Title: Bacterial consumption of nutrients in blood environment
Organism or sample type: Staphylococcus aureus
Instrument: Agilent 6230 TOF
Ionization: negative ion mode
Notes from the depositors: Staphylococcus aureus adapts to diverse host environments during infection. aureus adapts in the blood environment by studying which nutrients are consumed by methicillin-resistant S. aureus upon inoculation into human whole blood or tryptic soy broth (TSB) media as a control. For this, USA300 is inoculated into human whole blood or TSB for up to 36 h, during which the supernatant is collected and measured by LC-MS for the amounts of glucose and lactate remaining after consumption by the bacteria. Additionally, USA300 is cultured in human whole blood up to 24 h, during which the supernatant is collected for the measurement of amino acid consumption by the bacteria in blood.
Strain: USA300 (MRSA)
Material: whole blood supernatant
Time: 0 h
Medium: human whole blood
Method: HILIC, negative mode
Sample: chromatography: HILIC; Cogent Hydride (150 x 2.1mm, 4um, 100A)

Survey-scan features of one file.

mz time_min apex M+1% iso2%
523.299 0.99 4.4e4 - -
238.885 0.99 4.3e4 - -
176.900 1.01 2.2e5 - -
178.898 1.01 2.2e5 - -
291.991 1.01 7.2e4 - -
373.102 1.03 4.1e5 20 97
222.763 1.03 1.1e5 - -
224.761 1.03 8.7e4 - -
356.173 1.03 6.1e4 - -
239.758 1.03 4.6e4 - -
275.035 1.04 1.2e5 - -
228.986 1.04 6.3e4 - -
445.327 1.04 6.0e4 - -
489.317 1.04 5.6e4 - -
220.768 1.04 4.7e4 - -
553.374 1.04 4.5e4 - -
589.441 1.04 4.3e4 - -
537.412 1.06 1.7e5 - -
129.050 1.06 1.7e5 - -
594.478 1.06 1.3e5 - -
481.323 1.06 1.0e5 - -
463.340 1.06 8.9e4 33 -
567.457 1.06 7.9e4 - -
183.040 1.06 7.6e4 - -
511.387 1.06 7.3e4 - -
467.366 1.06 6.9e4 29 -
499.321 1.06 6.8e4 - -
535.394 1.06 5.6e4 - -
401.241 1.06 5.1e4 - -
507.359 1.06 5.0e4 - -
337.235 1.06 4.9e4 - -
597.487 1.06 4.8e4 - -
147.063 1.06 4.6e4 - -
475.320 1.06 4.3e4 - -
533.375 1.06 4.2e4 - -
173.007 1.08 3.9e6 7 -
129.018 1.08 4.3e5 6 -
201.031 1.08 2.1e5 - -
244.079 1.08 1.9e5 - -
85.028 1.08 1.7e5 - -
135.969 1.08 1.1e5 - -
174.838 1.08 1.1e5 - -
258.096 1.08 8.9e4 - -
269.136 1.08 8.5e4 - -
324.010 1.08 7.9e4 - -
577.478 1.08 7.4e4 - -
280.059 1.08 6.4e4 - -
160.840 1.08 5.6e4 - -
355.204 1.08 5.2e4 - -
162.837 1.08 5.2e4 - -
268.737 1.08 5.1e4 - -
495.310 1.08 5.1e4 - -
171.063 1.08 5.1e4 - -
266.738 1.08 5.1e4 - -
246.979 1.08 5.0e4 - -
277.141 1.08 4.8e4 - -
307.201 1.08 4.6e4 - -
329.151 1.09 5.4e5 20 37
165.048 1.09 2.6e5 - -
167.045 1.09 1.1e5 - -
131.068 1.09 1.1e5 - -
277.027 1.09 8.1e4 - -
131.032 1.09 7.8e4 - -
293.172 1.09 7.2e4 - -
217.029 1.09 6.1e4 - -
181.047 1.09 5.3e4 - -
224.940 1.09 4.7e4 - -
220.961 1.09 4.6e4 - -
315.118 1.11 8.9e5 17 -
145.013 1.11 6.8e5 6 -
395.046 1.11 2.8e5 - -
397.044 1.11 2.7e5 - -
184.944 1.11 1.7e5 - -
178.815 1.11 1.6e5 - -
186.942 1.11 1.4e5 - -
216.044 1.11 1.1e5 - -
507.224 1.11 9.1e4 31 -
176.821 1.11 9.0e4 - -
257.973 1.11 8.3e4 - -
168.016 1.11 5.6e4 - -
101.023 1.11 4.9e4 - -
214.026 1.13 2.2e5 - -
178.049 1.13 1.3e5 - -
180.813 1.13 7.9e4 - -
410.217 1.13 4.3e4 - -
238.084 1.14 6.1e4 - -
139.015 1.14 5.0e4 - -
132.951 1.16 4.6e5 - -
347.145 1.16 1.3e5 - -
161.043 1.16 1.1e5 - -
448.305 1.16 5.9e4 35 -
191.018 1.18 6.6e6 7 2
133.013 1.18 2.2e6 5 -
311.167 1.18 3.9e5 20 -
325.182 1.18 3.3e5 - -
241.010 1.18 2.2e5 - -
115.002 1.18 1.5e5 - -
297.151 1.18 1.5e5 - -
243.967 1.18 1.3e5 - -
243.009 1.18 8.4e4 - -
